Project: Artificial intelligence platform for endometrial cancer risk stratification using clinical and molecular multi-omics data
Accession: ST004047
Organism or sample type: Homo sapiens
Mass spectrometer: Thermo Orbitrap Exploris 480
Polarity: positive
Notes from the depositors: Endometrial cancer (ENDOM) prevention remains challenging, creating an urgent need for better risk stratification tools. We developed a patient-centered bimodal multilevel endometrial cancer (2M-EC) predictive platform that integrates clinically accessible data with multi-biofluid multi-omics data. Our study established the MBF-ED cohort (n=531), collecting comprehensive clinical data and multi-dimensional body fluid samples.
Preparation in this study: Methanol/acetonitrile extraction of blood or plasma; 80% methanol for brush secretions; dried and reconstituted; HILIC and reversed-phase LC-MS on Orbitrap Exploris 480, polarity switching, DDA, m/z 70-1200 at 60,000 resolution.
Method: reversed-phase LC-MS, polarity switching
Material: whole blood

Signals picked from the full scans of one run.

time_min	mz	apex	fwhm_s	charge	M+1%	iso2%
4.44	632.302	1.2e6	4	2	66	-
4.44	384.235	7.4e5	3	2	53	-
4.44	313.154	6.9e5	4	-	-	-
4.44	272.186	5.1e5	5	-	-	-
4.44	395.226	5.0e5	4	-	-	-
4.44	373.244	4.9e5	3	-	-	-
4.44	413.145	4.7e5	3	-	-	-
4.45	304.994	5.0e5	4	-	-	-
4.46	79.018	5.5e6	12	-	-	-
4.46	768.849	5.0e6	4	2	67	-
4.46	229.008	3.4e6	5	1	9	-
4.46	282.029	1.4e6	4	1	11	-
4.46	779.840	1.1e6	4	2	83	-
4.46	675.006	8.7e5	5	3	90	-
4.46	266.051	7.3e5	4	-	-	-
4.46	506.507	5.0e5	5	2	47	-
4.46	833.472	4.8e5	4	-	-	-
4.47	423.275	3.2e6	3	2	37	-
4.47	102.091	2.1e6	9	-	-	-
4.47	414.762	1.9e6	4	2	39	-
4.47	828.516	1.6e6	3	1	55	14
4.47	425.753	5.3e5	3	-	-	-
4.48	211.144	6.5e6	3	1	12	-
4.48	475.325	6.0e5	3	-	-	-
4.48	481.259	5.7e5	3	-	-	-
4.48	506.757	4.9e5	5	-	-	-
4.49	88.112	4.1e6	5	-	-	-
4.49	104.992	1.8e6	3	-	-	-
4.49	447.766	5.2e5	5	-	-	-
4.50	445.288	2.8e6	3	2	39	-
4.50	318.181	1.1e6	4	1	16	-
4.50	436.775	1.0e6	4	2	49	-
4.50	606.330	8.3e5	5	2	72	-
4.50	872.542	8.0e5	3	1	49	-
4.50	352.165	6.2e5	5	-	-	-
4.51	70.013	2.6e6	3	-	-	-
4.51	88.023	1.6e6	11	-	-	-
4.51	120.056	5.4e5	3	-	-	-
4.53	315.080	1.6e6	5	-	-	-
4.53	293.098	1.2e6	3	-	-	-
